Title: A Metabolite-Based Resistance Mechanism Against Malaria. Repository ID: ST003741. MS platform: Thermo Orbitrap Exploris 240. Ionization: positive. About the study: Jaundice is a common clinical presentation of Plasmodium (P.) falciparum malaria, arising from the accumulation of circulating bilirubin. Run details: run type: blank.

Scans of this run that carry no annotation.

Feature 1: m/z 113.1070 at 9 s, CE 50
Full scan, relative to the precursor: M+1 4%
m/z,RelativeIntensity
96.0813,11.4
113.1074,100.0

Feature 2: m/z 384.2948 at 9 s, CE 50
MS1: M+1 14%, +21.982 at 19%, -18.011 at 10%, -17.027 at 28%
m/z,RelativeIntensity
59.0488,88.8
68.2122,89.4
75.6757,82.6
78.3181,100.0
93.7486,72.8
124.5818,80.7
126.5219,74.7
129.8135,73.3
222.4649,85.4

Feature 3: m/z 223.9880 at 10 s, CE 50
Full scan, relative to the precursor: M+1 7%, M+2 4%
m/z,RelativeIntensity
52.0402,100.0
71.8907,83.5
79.9823,82.2
84.3894,79.0
208.6712,82.8

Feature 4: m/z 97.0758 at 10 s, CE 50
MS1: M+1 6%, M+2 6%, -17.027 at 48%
m/z,RelativeIntensity
55.8138,8.7
97.0759,100.0

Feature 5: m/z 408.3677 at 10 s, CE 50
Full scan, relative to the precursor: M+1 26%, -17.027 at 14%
m/z,RelativeIntensity
69.1321,100.0
95.8501,96.9
115.1956,96.0

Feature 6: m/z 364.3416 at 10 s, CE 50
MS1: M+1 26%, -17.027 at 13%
m/z,RelativeIntensity
60.8808,83.2
62.2414,75.9
65.7437,100.0
125.5992,96.2
335.2527,88.2

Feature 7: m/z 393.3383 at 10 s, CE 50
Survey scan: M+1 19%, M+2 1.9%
m/z,RelativeIntensity
71.0945,10.0
250.1607,11.0
251.1663,28.8
322.2528,100.0

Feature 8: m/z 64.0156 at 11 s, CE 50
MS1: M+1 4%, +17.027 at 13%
m/z,RelativeIntensity
48.0609,100.0
54.0067,86.5

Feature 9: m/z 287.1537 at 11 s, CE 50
m/z,RelativeIntensity
75.0741,19.0
81.0698,22.3
97.0052,48.7
177.0677,72.0
180.0809,100.0
183.8019,17.8

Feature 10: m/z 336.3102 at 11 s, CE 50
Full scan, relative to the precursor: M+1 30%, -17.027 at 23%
m/z,RelativeIntensity
57.2615,93.6
109.8778,99.5
120.0488,100.0
261.3878,80.9

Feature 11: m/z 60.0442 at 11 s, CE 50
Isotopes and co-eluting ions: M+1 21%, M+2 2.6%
m/z,RelativeIntensity
42.0337,1.3
43.0178,36.0
60.0443,100.0

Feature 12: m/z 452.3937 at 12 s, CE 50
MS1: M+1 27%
m/z,RelativeIntensity
51.9556,77.0
89.0595,94.3
105.0583,100.0
134.9758,76.5

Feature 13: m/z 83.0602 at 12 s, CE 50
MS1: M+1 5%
m/z,RelativeIntensity
42.0337,100.0
83.0601,19.2

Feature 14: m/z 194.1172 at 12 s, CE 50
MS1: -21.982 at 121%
m/z,RelativeIntensity
58.0651,45.8
107.0492,30.1
109.1214,21.3
135.0434,100.0
194.1180,78.7

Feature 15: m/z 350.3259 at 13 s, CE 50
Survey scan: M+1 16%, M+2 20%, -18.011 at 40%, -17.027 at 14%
m/z,RelativeIntensity
60.7408,95.3
62.3831,100.0
183.0892,98.7

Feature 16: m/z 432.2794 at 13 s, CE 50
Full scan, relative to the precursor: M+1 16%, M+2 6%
m/z,RelativeIntensity
53.4186,92.9
80.3047,85.9
89.0595,100.0
92.8165,87.6

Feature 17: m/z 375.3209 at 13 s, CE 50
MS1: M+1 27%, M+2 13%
m/z,RelativeIntensity
71.0858,97.9
90.4322,100.0
131.5332,89.8
252.0676,84.8

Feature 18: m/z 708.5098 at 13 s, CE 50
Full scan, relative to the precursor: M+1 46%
m/z,RelativeIntensity
323.1570,23.8
327.0774,83.1
383.1405,69.5
439.2042,69.7
495.2659,89.3
551.3301,100.0

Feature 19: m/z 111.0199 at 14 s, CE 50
m/z,RelativeIntensity
70.0651,100.0
111.0201,20.0

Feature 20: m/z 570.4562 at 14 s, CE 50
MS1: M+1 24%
m/z,RelativeIntensity
89.0599,100.0
134.8251,62.5
250.8040,66.1
303.4855,69.4

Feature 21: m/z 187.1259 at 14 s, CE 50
m/z,RelativeIntensity
46.0651,32.7
60.9377,31.9
85.0455,26.3
92.0029,24.8
100.9567,31.4
118.9675,79.0
119.9753,100.0
182.7900,26.4

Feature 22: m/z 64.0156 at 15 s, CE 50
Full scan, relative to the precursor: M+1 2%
m/z,RelativeIntensity
41.5696,98.9
41.6119,98.5
41.9566,95.3
41.9973,82.7
43.5403,85.7
44.4960,96.5
45.2885,94.2
46.5876,83.1
46.6837,81.3
49.6611,88.6
49.9942,72.7
51.6439,88.5
52.1088,95.5
53.3855,89.5
56.0741,88.4
57.9602,98.0
60.1268,98.3
61.0238,77.9
61.5994,80.0
61.6752,100.0

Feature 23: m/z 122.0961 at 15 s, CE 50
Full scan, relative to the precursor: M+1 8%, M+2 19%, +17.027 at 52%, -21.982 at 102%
m/z,RelativeIntensity
60.2962,5.7
110.6036,7.1
114.6831,7.6
122.0964,100.0

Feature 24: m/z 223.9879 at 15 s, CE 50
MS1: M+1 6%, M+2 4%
m/z,RelativeIntensity
50.7871,92.6
98.5707,90.8
147.3368,82.4
160.5486,95.0
161.8055,97.0
198.6164,98.8
221.2154,100.0

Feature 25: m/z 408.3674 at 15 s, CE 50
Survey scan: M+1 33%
m/z,RelativeIntensity
72.2859,81.0
94.0283,83.6
94.8142,87.6
99.8789,100.0

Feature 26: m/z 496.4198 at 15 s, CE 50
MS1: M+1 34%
m/z,RelativeIntensity
291.5775,78.7
341.8201,91.8
430.4037,100.0

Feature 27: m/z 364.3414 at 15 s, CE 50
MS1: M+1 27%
m/z,RelativeIntensity
53.2246,97.1
94.7849,85.4
160.9534,91.1
219.4080,100.0
361.1465,83.7

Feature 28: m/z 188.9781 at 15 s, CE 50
m/z,RelativeIntensity
53.5509,74.0
63.7905,63.2
76.2737,72.9
121.9721,100.0
133.3220,77.6

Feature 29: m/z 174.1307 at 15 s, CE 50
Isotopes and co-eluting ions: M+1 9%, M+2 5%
m/z,RelativeIntensity
46.6645,100.0
58.5990,91.5
64.5265,78.6
96.8755,76.0
103.7643,78.9
108.4135,83.3
118.6507,90.8
135.0092,87.5

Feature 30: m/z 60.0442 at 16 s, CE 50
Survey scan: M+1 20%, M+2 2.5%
m/z,RelativeIntensity
42.0338,1.2
43.0178,35.7
60.0443,100.0

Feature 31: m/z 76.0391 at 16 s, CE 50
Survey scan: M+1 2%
m/z,RelativeIntensity
64.8792,25.8
76.0392,100.0

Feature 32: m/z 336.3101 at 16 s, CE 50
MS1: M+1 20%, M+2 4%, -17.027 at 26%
m/z,RelativeIntensity
68.6006,93.1
104.3902,100.0
116.3681,95.3

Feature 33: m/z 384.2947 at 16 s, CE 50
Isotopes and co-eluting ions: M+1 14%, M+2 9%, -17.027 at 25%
m/z,RelativeIntensity
56.0623,78.9
59.0492,100.0
110.1185,90.1
164.2106,70.8

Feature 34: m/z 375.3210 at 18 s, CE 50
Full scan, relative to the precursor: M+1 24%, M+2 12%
m/z,RelativeIntensity
57.5998,78.1
58.7350,87.5
70.3215,85.1
171.3001,88.7
201.6239,96.0
211.8329,77.7
285.1174,100.0

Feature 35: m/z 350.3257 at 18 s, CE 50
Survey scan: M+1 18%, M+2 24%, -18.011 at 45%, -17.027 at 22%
m/z,RelativeIntensity
88.0794,82.3
135.4442,91.1
138.3390,86.4
218.7716,98.5
256.1822,96.1
283.6726,100.0

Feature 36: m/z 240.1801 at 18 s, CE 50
m/z,RelativeIntensity
67.2323,83.3
68.4340,100.0
106.6378,88.6

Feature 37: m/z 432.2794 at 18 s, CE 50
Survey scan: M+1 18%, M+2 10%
m/z,RelativeIntensity
59.8245,95.9
66.8200,81.1
81.4788,100.0
138.0325,84.9
142.8033,95.6

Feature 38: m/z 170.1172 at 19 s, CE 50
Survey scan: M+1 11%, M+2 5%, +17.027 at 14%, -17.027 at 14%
m/z,RelativeIntensity
51.1901,100.0

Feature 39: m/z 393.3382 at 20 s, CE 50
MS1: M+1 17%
m/z,RelativeIntensity
59.3697,15.9
77.6956,13.7
82.6720,15.1
109.3232,13.1
165.4940,13.6
195.6072,15.5
251.1656,16.9
322.2535,100.0
373.1622,13.2

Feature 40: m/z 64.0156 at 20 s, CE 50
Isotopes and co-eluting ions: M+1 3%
m/z,RelativeIntensity
44.0080,89.8
44.3976,82.2
45.7125,88.0
45.8516,91.1
46.7554,84.3
46.8184,83.7
48.2767,81.9
48.8945,89.4
49.0171,72.4
49.1841,100.0
50.5639,86.9
52.5573,83.4
52.9064,88.4
54.0576,66.9
55.4620,84.7
57.7585,87.5
58.2674,91.7
58.8220,92.0

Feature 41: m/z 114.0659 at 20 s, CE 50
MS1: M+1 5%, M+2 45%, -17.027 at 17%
m/z,RelativeIntensity
44.0494,98.0
48.0640,19.0
72.0055,18.0
114.0660,100.0

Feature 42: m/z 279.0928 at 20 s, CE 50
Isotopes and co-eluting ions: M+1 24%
m/z,RelativeIntensity
76.0109,66.9
79.9998,63.9
126.1554,61.0
279.0923,100.0

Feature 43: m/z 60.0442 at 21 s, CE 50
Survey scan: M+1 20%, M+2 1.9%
m/z,RelativeIntensity
42.0338,1.2
43.0178,32.3
60.0443,100.0

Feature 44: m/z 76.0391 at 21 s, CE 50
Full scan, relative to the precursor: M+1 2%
m/z,RelativeIntensity
40.9839,26.0
44.5462,21.4
46.0071,24.2
52.2126,27.7
62.4436,20.1
69.7581,25.3
76.0393,100.0

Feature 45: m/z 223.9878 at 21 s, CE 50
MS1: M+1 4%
m/z,RelativeIntensity
71.7022,100.0
87.1492,83.1
87.4839,86.3
136.1600,92.1

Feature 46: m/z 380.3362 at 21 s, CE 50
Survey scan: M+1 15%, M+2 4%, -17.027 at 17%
m/z,RelativeIntensity
62.6782,83.5
66.1586,86.1
76.6733,89.6
81.6033,100.0
102.8542,81.5
268.7549,93.8

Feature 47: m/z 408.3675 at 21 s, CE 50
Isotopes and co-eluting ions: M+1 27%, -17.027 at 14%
m/z,RelativeIntensity
95.2684,100.0
95.2788,99.3
108.7886,80.8
118.6567,74.7
180.4924,82.5
282.1821,78.1
374.6424,97.1

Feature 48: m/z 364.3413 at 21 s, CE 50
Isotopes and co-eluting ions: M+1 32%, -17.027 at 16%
m/z,RelativeIntensity
54.1268,84.0
73.7470,100.0
73.7523,76.1
82.0714,83.0
126.6691,72.8
141.1002,73.0

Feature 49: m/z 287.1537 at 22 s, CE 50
m/z,RelativeIntensity
53.0218,20.9
54.0152,21.3
81.0700,26.2
97.0050,30.1
111.0206,21.2
136.8244,22.8
177.0676,87.5
180.0813,100.0
181.0892,44.3

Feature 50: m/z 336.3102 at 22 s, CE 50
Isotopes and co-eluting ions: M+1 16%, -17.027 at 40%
m/z,RelativeIntensity
73.4238,94.1
73.4420,79.1
150.2234,90.2
152.5404,94.4
157.4253,100.0
195.6434,98.0
226.8436,91.1

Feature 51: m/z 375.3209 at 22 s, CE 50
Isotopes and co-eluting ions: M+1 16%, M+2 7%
m/z,RelativeIntensity
53.1768,89.6
135.6485,100.0
